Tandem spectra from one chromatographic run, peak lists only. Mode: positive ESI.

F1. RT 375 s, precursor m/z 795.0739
184.073 21
623.492 7
747.487 8
758.574 8
759.562 4
780.563 7
781.544 7
784.582 100
785.582 7
786.599 8
787.597 4

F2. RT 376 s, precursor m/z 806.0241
146.981 7
184.073 22
601.515 17
623.501 74
747.494 100
784.585 9
785.586 15
786.598 7

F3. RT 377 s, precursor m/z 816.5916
184.072 21
758.571 100
808.584 12
816.600 82

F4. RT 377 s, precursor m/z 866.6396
184.072 10
808.587 100
866.636 25

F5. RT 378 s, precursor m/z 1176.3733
184.072 6
784.586 100
785.592 27
806.578 5

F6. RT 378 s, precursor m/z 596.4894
57.072 3
151.033 2
165.092 5
179.103 8
193.085 3
207.101 21
211.098 3
221.118 4
225.113 22
291.162 9
309.170 25
421.324 2
477.388 5
477.403 2
533.452 3
561.451 31
579.466 44
579.507 3
579.534 3
596.495 100

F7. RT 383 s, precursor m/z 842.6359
184.074 11
784.587 100
842.640 19

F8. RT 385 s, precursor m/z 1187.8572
184.072 8
753.580 9
766.588 22
767.573 9
772.564 12
773.609 14
784.591 31
785.584 11
794.589 11
796.580 8
796.604 12
797.599 9
806.566 14
806.588 7
807.583 10
808.591 23
810.618 27
810.655 8
830.569 9
831.573 7
832.587 7
1187.864 100

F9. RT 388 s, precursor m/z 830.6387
184.072 14
647.499 4
771.491 5
772.585 100

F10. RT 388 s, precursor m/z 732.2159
184.073 100
185.076 30
714.600 9
730.276 4

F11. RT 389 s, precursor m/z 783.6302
184.073 100
185.076 5
578.525 6
600.506 17
724.495 30

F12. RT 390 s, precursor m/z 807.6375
184.073 26
624.503 4
748.495 6
807.628 100

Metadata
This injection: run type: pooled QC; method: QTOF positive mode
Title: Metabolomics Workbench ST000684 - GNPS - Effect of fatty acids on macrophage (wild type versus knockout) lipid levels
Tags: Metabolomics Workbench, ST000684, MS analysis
